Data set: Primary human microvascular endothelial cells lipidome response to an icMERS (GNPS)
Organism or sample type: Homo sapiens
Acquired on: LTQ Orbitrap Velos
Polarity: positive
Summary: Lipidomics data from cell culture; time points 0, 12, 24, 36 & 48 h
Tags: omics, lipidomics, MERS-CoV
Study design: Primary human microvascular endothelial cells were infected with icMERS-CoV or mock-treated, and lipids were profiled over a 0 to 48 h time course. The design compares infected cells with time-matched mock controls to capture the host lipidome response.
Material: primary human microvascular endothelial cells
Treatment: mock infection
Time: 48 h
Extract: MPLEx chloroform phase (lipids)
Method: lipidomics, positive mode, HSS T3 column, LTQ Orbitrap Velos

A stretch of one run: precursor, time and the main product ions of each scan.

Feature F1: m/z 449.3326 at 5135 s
# mass/charge|Relative
85.103|447
86.120|228
141.130|989
142.151|785
143.068|267
149.033|67
289.138|250
290.194|999
291.297|981
308.308|431
309.341|334
390.081|56
391.217|75
433.010|50

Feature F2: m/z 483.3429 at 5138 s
# mass/charge|Relative
227.120|492
329.327|322
343.236|295
344.332|172
353.427|139
406.347|120
423.162|426
424.830|418
427.378|146
441.357|202
465.496|999
466.400|588
467.165|229
474.799|189

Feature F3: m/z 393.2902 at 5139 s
# mass/charge|Relative
71.086|70
149.045|306
149.989|295
151.025|227
169.121|48
239.243|79
279.121|171
280.136|335
281.111|436
291.761|43
333.232|67
335.166|54
375.226|245
376.260|999

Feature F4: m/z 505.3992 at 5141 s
# mass/charge|Relative
283.142|193
365.446|103
421.045|242
445.309|230
447.328|389
449.317|127
463.249|105
470.481|112
487.491|999
488.322|234
489.173|106
496.416|120
497.100|224
505.400|297

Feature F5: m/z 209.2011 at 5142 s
# mass/charge|Relative
139.153|79
149.034|999
152.125|17
153.162|12
167.008|535
167.928|24
191.053|737

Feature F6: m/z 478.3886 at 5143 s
# mass/charge|Relative
151.150|209
167.932|281
343.147|174
391.260|335
418.211|244
419.065|377
420.037|777
433.432|210
436.730|264
446.311|188
460.453|966
461.282|999
462.142|322
469.368|291

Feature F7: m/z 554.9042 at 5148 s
# mass/charge|Relative
270.283|13
298.302|24
300.805|19
309.155|12
313.207|14
315.382|14
339.212|12
354.397|30
469.362|40
470.315|52
511.247|12
536.619|106
537.867|999
538.961|14

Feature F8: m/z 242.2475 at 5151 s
# mass/charge|Relative
98.992|29
101.071|225
143.141|519
170.135|34
182.069|808
183.070|182
184.228|999
196.219|213
198.215|55
198.993|39
199.998|77
206.144|71
224.206|131
225.180|115

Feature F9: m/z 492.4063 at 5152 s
# mass/charge|Relative
270.332|344
307.171|145
380.680|174
407.487|120
411.273|91
418.156|135
433.179|133
434.304|103
435.905|127
442.133|156
447.392|999
456.208|101
474.415|623
475.374|440

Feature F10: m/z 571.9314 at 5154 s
# mass/charge|Relative
223.065|271
282.987|287
383.435|318
411.475|498
431.210|684
432.270|419
439.403|253
514.336|524
537.334|259
553.622|282
554.468|906
555.520|928
562.816|959
563.544|999

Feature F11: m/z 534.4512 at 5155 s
# mass/charge|Relative
148.080|67
149.014|82
222.072|74
287.334|89
288.911|156
320.915|113
347.920|92
356.848|95
372.845|97
415.863|484
416.861|121
474.874|999
475.871|125
492.885|123

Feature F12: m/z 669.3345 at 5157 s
# mass/charge|Relative
277.302|150
283.290|106
284.135|47
295.324|869
311.380|54
340.119|221
383.284|52
436.162|103
539.509|44
550.972|116
552.652|126
566.958|65
650.570|109
652.235|999

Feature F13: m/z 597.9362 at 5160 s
# mass/charge|Relative
257.258|141
403.806|138
441.440|157
513.512|395
527.622|166
537.842|647
538.493|258
539.700|133
541.517|129
554.157|161
562.452|223
579.598|168
580.563|569
581.444|999

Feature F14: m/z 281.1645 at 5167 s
# mass/charge|Relative
111.120|13
149.055|140
150.114|147
151.050|163
165.814|12
182.224|20
191.193|16
193.168|13
205.095|192
206.048|432
207.097|999
221.247|36
245.284|26
263.283|136

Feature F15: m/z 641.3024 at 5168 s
# mass/charge|Relative
149.102|23
249.237|32
267.277|580
283.166|46
340.078|202
353.718|39
407.440|31
524.597|32
578.661|29
581.707|27
599.515|22
622.967|288
624.180|999
624.808|34

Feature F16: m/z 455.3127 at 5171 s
# mass/charge|Relative
213.138|200
302.000|200
315.175|244
319.023|234
329.205|266
339.350|225
349.909|193
371.320|600
381.350|204
395.116|590
397.205|580
398.939|278
420.243|342
438.328|999

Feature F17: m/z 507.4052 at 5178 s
# mass/charge|Relative
103.118|466
104.949|408
104.984|484
123.886|575
136.874|421
151.136|398
243.017|999
243.226|501
282.975|913
287.027|620
366.872|522
492.501|449

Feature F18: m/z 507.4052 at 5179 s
# mass/charge|Relative
224.934|359
253.116|190
270.932|220
282.971|289
296.244|222
371.211|390
377.333|277
395.096|471
396.430|248
422.766|280
447.330|225
488.908|343
489.518|999
490.273|815

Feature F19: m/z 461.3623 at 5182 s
# mass/charge|Relative
99.086|507
113.129|73
141.173|999
149.105|142
154.023|25
155.143|639
167.099|44
288.260|85
289.123|991
303.107|952
307.190|450
321.212|381
403.153|48
443.365|40

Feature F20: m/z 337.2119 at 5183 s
# mass/charge|Relative
109.059|163
147.191|297
151.173|260
245.266|496
252.220|140
253.157|210
277.164|230
279.253|168
293.192|228
295.193|248
301.268|127
319.305|999
320.399|212
321.191|129

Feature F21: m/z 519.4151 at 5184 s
# mass/charge|Relative
155.184|141
228.236|136
281.123|118
283.102|92
325.297|207
407.256|360
459.500|302
460.406|186
461.494|230
476.294|254
492.672|138
501.492|999
502.410|649
511.446|211

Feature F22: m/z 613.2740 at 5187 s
# mass/charge|Relative
273.215|63
340.037|90
343.177|58
357.111|291
441.367|64
529.377|56
550.869|80
553.636|116
554.678|67
571.120|65
578.742|74
594.593|93
595.694|361
596.382|999

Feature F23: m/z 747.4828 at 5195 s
# mass/charge|Relative
184.117|26
301.097|169
469.334|999
573.575|13
605.065|11
606.696|40
612.066|15
623.819|21
636.838|11
649.525|11
695.193|16
728.797|15
729.802|21
730.947|13

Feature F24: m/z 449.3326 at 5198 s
# mass/charge|Relative
85.060|411
99.136|278
141.122|964
142.141|772
143.152|153
149.998|103
288.960|334
290.074|999
291.098|894
307.231|54
308.273|337
309.292|486
389.179|58
391.203|79

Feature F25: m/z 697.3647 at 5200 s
# mass/charge|Relative
305.286|182
311.307|288
312.351|83
340.092|294
550.402|69
561.335|50
580.895|83
581.508|55
626.400|58
638.941|95
663.951|54
667.440|80
679.017|305
680.443|999

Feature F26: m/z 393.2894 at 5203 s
# mass/charge|Relative
113.155|206
149.063|999
150.046|675
151.057|525
168.040|139
262.273|130
279.259|237
280.200|359
281.142|864
309.143|136
335.014|174
347.325|102
375.374|582
376.276|996

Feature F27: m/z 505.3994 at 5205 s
# mass/charge|Relative
221.114|116
267.299|104
390.921|101
392.470|307
420.046|316
421.373|120
459.415|114
461.868|303
470.299|192
476.233|141
487.512|495
488.220|377
496.887|999
497.490|605

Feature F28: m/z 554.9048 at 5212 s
# mass/charge|Relative
298.240|17
316.332|17
371.190|13
467.103|14
469.517|46
470.373|81
494.321|13
495.261|14
496.553|16
497.293|16
501.496|13
536.769|126
537.868|999
538.919|15

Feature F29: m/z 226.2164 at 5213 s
# mass/charge|Relative
100.919|107
122.120|85
144.927|99
150.194|159
152.180|293
166.164|975
181.210|151
184.070|113
185.095|270
192.144|267
198.221|155
208.240|999
209.174|810
210.223|66

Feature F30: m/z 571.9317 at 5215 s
# mass/charge|Relative
270.317|152
293.067|167
313.384|133
350.295|190
383.323|288
411.390|269
431.207|365
487.143|199
513.382|201
553.573|142
554.431|707
555.436|444
562.854|999
563.630|680

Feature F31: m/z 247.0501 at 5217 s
# mass/charge|Relative
124.096|611
150.130|13
173.186|19
176.182|17
187.048|999
191.123|49
204.964|59
205.996|27
229.819|227

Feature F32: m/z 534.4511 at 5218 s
# mass/charge|Relative
288.910|116
294.342|64
296.331|71
300.913|100
304.908|66
322.914|85
347.920|116
409.687|66
415.861|469
431.854|86
451.321|64
474.872|999
475.875|183
492.885|105

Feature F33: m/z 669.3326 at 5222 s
# mass/charge|Relative
277.298|100
295.294|946
312.356|76
340.038|310
436.112|115
507.476|59
534.879|47
550.802|99
552.663|97
609.699|51
610.791|76
650.507|105
651.618|409
652.320|999

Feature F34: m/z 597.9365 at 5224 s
# mass/charge|Relative
340.309|257
369.222|196
423.457|141
469.024|195
513.042|175
521.669|151
538.053|768
539.659|194
540.374|249
551.606|448
563.694|228
579.591|187
580.725|999
581.684|736

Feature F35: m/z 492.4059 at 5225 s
# mass/charge|Relative
270.338|261
340.033|163
379.026|138
381.335|87
432.507|224
433.462|306
434.294|283
435.214|158
447.473|999
474.500|366
475.462|223
476.467|97
483.727|376
484.579|159

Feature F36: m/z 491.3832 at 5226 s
# mass/charge|Relative
224.014|371
270.217|266
403.178|258
407.319|381
417.253|257
431.340|865
433.323|396
435.479|418
446.144|304
455.323|357
464.550|462
473.493|999
474.475|699
482.993|445

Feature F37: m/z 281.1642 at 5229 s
# mass/charge|Relative
112.943|124
149.024|750
150.027|999
151.029|936
221.177|149
222.830|175
237.234|129
237.249|115
264.240|150

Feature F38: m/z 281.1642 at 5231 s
# mass/charge|Relative
105.099|18
149.009|71
150.066|153
150.970|117
154.984|19
169.099|19
183.197|20
205.064|233
206.040|538
207.074|999
221.080|22
222.186|37
245.213|25
263.209|93

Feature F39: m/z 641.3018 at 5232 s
# mass/charge|Relative
267.211|637
283.180|207
340.095|389
361.848|36
385.334|33
394.355|36
556.362|32
578.586|44
583.259|110
589.604|39
601.328|30
605.527|51
623.665|579
624.426|999

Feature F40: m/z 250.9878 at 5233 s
# mass/charge|Relative
118.161|12
176.053|49
223.977|178
241.987|809
250.988|999

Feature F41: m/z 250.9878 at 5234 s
# mass/charge|Relative
109.141|142
123.053|122
152.154|194
167.177|154
175.080|517
176.146|110
176.969|190
191.081|234
193.140|173
195.252|135
203.011|145
221.167|164
233.232|999
234.024|164

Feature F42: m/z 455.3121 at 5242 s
# mass/charge|Relative
133.087|98
315.179|483
323.282|105
329.308|180
356.322|95
368.713|187
371.207|999
395.367|446
396.166|155
397.110|830
399.060|200
432.984|158
437.458|610
438.373|184

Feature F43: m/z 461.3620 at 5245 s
# mass/charge|Relative
85.097|365
99.082|478
113.135|87
141.125|736
149.076|87
153.948|27
155.156|649
167.155|41
289.147|999
303.087|808
307.181|430
321.265|323
403.209|36
443.256|44

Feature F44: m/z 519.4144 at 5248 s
# mass/charge|Relative
165.199|275
333.150|292
377.750|295
382.984|325
387.393|363
434.188|303
445.277|267
459.379|492
463.528|313
477.543|387
492.483|668
501.397|999
502.391|559
503.415|366

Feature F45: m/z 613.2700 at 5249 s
# mass/charge|Relative
239.207|437
340.198|155
357.126|126
358.005|161
385.005|63
470.025|68
527.816|62
553.228|67
555.388|58
573.012|65
578.557|65
595.041|201
596.205|999
597.046|69

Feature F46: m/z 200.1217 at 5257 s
# mass/charge|Relative
57.032|210
98.121|86
103.101|261
127.899|90
136.882|97
139.168|85
140.175|999
142.154|125
146.919|97
158.194|280
159.022|580
160.160|158
182.113|343
183.204|989

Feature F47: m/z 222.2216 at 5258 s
# mass/charge|Relative
141.132|61
162.100|284
163.202|63
166.163|76
181.089|192
182.043|238
205.036|999
207.200|458

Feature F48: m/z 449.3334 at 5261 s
# mass/charge|Relative
83.082|49
85.092|377
141.114|999
143.167|128
149.036|75
149.995|50
289.216|282
290.156|972
291.154|773
307.257|79
308.216|218
309.142|260
431.377|135
432.341|67

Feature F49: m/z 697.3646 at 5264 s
# mass/charge|Relative
305.332|124
311.253|339
323.346|999
340.125|172
552.590|127
562.934|56
580.698|129
595.472|49
599.627|80
634.842|53
638.595|62
677.254|47
679.717|287
680.422|675

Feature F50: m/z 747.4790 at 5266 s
# mass/charge|Relative
184.118|24
301.218|185
347.240|12
463.487|11
469.380|999
502.846|12
606.656|66
662.947|17
684.888|11
687.550|13
704.167|13
712.225|16
729.673|19
730.676|39

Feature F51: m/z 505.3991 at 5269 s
# mass/charge|Relative
250.245|151
307.253|168
319.312|208
417.017|213
442.370|169
443.171|194
446.827|221
460.365|159
476.471|199
486.116|147
487.530|999
488.379|513
496.768|940
497.536|214

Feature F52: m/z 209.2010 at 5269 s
# mass/charge|Relative
139.152|71
149.058|999
167.035|470
182.232|107
191.000|775

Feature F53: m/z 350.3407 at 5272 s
# mass/charge|Relative
124.107|364
210.121|172
237.257|747
240.202|268
263.029|288
290.199|519
292.203|409
292.984|999
294.057|513
295.367|315
301.280|403
307.169|706
309.269|397
332.333|742

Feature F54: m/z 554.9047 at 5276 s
# mass/charge|Relative
270.252|14
297.306|31
298.314|38
469.429|33
470.339|82
495.433|29
498.453|11
518.486|15
535.162|12
536.736|131
537.839|999
538.753|18

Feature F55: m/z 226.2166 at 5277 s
# mass/charge|Relative
100.122|796
127.133|295
138.092|231
140.181|189
164.148|213
166.130|994
167.121|317
180.159|999
181.032|269
185.096|394
186.074|231
193.223|154
194.041|151
209.245|488

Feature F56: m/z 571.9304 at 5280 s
# mass/charge|Relative
270.244|574
350.417|193
371.242|193
418.719|224
430.967|489
432.165|376
513.210|236
537.991|185
544.543|231
553.271|245
554.545|999
555.553|776
563.133|843
563.914|173

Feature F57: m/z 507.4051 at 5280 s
# mass/charge|Relative
103.939|392
167.003|423
243.019|999
245.881|370
263.263|446
271.049|635
344.706|465
373.725|435
401.366|501
422.211|401
466.979|460

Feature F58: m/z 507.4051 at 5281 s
# mass/charge|Relative
231.187|177
253.054|407
371.191|371
372.007|356
395.142|999
422.294|242
433.462|171
447.346|258
448.366|280
449.368|500
450.481|171
469.864|141
489.399|515
490.485|320

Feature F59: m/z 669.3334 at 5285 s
# mass/charge|Relative
277.314|105
283.345|96
295.264|820
311.318|72
340.087|281
436.127|120
532.936|40
534.922|55
550.832|143
552.543|138
609.867|100
611.209|60
651.293|214
652.356|999

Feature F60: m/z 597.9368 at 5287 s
# mass/charge|Relative
389.810|109
429.324|110
480.285|130
513.180|373
519.491|139
525.290|92
529.342|162
537.492|166
538.298|174
540.545|138
578.200|117
580.340|999
581.496|892
582.099|147

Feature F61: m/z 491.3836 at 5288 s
# mass/charge|Relative
270.276|472
290.103|281
351.220|308
363.335|222
365.318|240
366.441|475
379.200|999
406.248|394
431.346|343
433.387|219
435.216|455
473.448|923
474.549|416
483.118|470

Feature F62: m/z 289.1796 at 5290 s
# mass/charge|Relative
106.065|999
114.134|239
171.130|192
175.192|261
199.076|67
229.039|609
229.952|145
230.980|176
243.248|86
247.027|255
257.758|104
271.225|603
272.203|83
273.307|137

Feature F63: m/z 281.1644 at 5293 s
# mass/charge|Relative
103.088|104
105.941|106
149.024|611
150.027|999
151.028|721
172.887|95
241.987|139
246.227|149
258.890|111
281.164|205

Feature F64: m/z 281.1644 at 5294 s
# mass/charge|Relative
149.116|63
150.057|151
151.048|91
179.118|11
197.154|18
205.056|168
206.105|417
207.111|999
210.263|14
221.111|11
235.124|13
240.093|13
263.238|129
264.232|25

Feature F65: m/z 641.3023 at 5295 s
# mass/charge|Relative
137.104|57
267.277|983
283.234|119
340.008|377
412.891|49
414.156|46
524.643|133
554.245|46
581.417|55
583.459|72
605.458|45
622.742|166
623.720|578
624.367|999

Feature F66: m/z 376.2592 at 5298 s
# mass/charge|Relative
177.189|116
216.186|97
251.206|113
290.930|134
293.128|546
293.749|123
302.280|125
317.370|154
318.174|134
320.736|108
331.290|109
346.138|126
358.392|523
359.258|999

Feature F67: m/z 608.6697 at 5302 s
# mass/charge|Relative
352.436|307
552.428|83
590.745|999
591.750|725

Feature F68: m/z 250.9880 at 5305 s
# mass/charge|Relative
91.056|10
111.030|10
127.164|10
159.804|9
176.053|36
201.047|8
223.977|196
241.988|781
250.988|999

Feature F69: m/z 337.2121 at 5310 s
# mass/charge|Relative
108.122|76
123.129|53
193.217|72
219.056|79
222.186|126
252.986|317
263.100|79
266.203|74
277.313|154
281.092|261
301.319|188
305.103|179
319.244|999
321.195|106

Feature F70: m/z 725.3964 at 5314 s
# mass/charge|Relative
333.329|193
340.073|148
351.317|756
364.304|331
589.295|106
605.672|139
608.740|800
627.603|558
640.492|144
666.521|999
667.575|158
707.616|236
708.452|543
717.560|126

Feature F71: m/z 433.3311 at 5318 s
# mass/charge|Relative
85.085|389
99.135|187
127.107|783
141.119|715
148.963|207
273.707|40
275.123|891
289.078|999
293.187|282
307.171|297
321.090|41
373.293|38
415.314|57
416.282|59

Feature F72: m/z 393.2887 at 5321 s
# mass/charge|Relative
149.103|193
150.034|163
151.077|118
166.975|39
168.114|31
235.195|19
263.180|95
280.289|253
281.249|237
293.341|17
319.202|18
335.198|25
375.419|213
376.364|999

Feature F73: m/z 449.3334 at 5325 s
# mass/charge|Relative
85.072|412
141.085|851
142.131|628
149.137|64
149.982|75
289.116|262
290.141|701
291.187|999
307.130|169
308.283|425
309.340|485
389.246|108
393.093|67
431.496|170

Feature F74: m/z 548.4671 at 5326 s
# mass/charge|Relative
306.197|130
320.051|102
326.392|107
348.267|153
405.483|141
409.748|103
429.009|170
462.417|109
477.151|135
489.440|237
490.516|220
530.558|588
531.447|999
540.973|195

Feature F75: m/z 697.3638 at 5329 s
# mass/charge|Relative
305.314|84
312.221|98
322.075|71
323.318|999
340.132|328
580.815|146
611.753|84
612.439|117
637.673|99
638.664|79
678.934|289
680.213|994
681.200|86
688.078|81

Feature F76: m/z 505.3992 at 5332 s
# mass/charge|Relative
151.157|249
249.275|123
251.267|224
284.123|161
375.839|123
406.317|172
417.143|276
445.173|356
445.989|403
447.233|225
469.279|210
487.275|540
488.223|766
497.197|999

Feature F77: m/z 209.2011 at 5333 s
# mass/charge|Relative
139.127|62
149.005|999
166.975|545
190.163|24
191.079|786

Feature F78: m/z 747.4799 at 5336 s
# mass/charge|Relative
184.108|14
301.169|190
357.404|13
469.437|999
470.165|20
584.367|10
606.672|43
612.142|14
649.551|14
650.756|12
687.650|28
695.102|11
729.952|31
730.866|23

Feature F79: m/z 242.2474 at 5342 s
# mass/charge|Relative
87.080|19
101.125|350
110.102|36
137.125|26
143.148|528
169.198|77
181.102|77
181.995|537
182.995|164
184.108|999
196.213|182
200.105|33
224.214|161
225.202|63

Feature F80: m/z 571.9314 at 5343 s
# mass/charge|Relative
265.174|159
350.366|202
372.322|159
409.344|159
415.288|158
431.136|746
432.272|197
513.491|362
535.746|278
553.430|302
554.595|951
555.532|400
563.162|999
564.025|242

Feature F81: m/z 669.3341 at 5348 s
# mass/charge|Relative
295.322|735
311.354|135
339.961|277
363.077|41
436.076|122
550.802|121
552.147|40
552.802|122
566.234|72
584.245|74
609.722|87
611.354|60
650.833|84
652.157|999

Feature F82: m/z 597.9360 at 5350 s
# mass/charge|Relative
347.176|125
369.267|206
439.521|139
481.259|159
487.061|205
537.982|536
539.294|281
540.508|155
553.464|307
562.427|144
579.475|287
580.522|548
581.544|999
588.504|130

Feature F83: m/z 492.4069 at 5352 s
# mass/charge|Relative
231.278|144
270.276|269
357.134|440
362.329|150
379.226|134
407.305|150
431.998|304
434.290|360
435.143|139
436.217|249
447.438|877
464.689|166
474.363|934
475.359|999

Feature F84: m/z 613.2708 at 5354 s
# mass/charge|Relative
335.358|52
340.221|140
355.087|54
357.068|73
358.126|116
470.380|92
538.655|124
550.660|57
553.276|140
555.231|58
557.546|118
570.543|58
594.682|89
596.125|999

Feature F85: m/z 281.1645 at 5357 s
# mass/charge|Relative
139.046|104
149.024|699
150.027|913
151.028|999
186.160|92
236.253|92

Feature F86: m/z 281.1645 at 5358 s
# mass/charge|Relative
127.088|18
149.053|45
150.098|74
151.093|201
155.110|11
205.013|290
206.138|404
207.055|999
224.222|11
239.183|11
241.156|12
253.190|14
263.238|116
264.226|81

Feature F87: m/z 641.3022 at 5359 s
# mass/charge|Relative
249.259|63
267.200|700
340.028|477
359.272|67
439.111|46
451.363|60
524.544|89
555.363|47
556.831|48
583.354|69
609.678|41
622.690|159
623.723|555
624.372|999

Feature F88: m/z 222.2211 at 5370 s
# mass/charge|Relative
121.135|57
136.177|70
138.084|101
161.026|180
162.050|999
165.988|84
176.121|143
181.020|909
181.990|511
204.161|964
205.156|709
206.967|143
209.106|67

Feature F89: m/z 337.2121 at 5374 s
# mass/charge|Relative
93.049|200
123.143|215
165.152|469
189.232|214
209.112|267
217.259|285
231.102|260
278.180|197
279.014|195
283.341|191
291.252|999
293.178|185
296.038|424
320.271|376

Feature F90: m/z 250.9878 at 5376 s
# mass/charge|Relative
153.070|24
167.993|18
176.052|34
223.977|251
233.035|14
241.987|999
250.988|517

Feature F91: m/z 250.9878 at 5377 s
# mass/charge|Relative
123.133|344
135.972|136
140.142|119
149.010|341
174.999|280
176.133|500
191.101|612
193.056|143
195.096|150
203.143|172
205.151|117
223.267|142
233.233|999
234.134|307
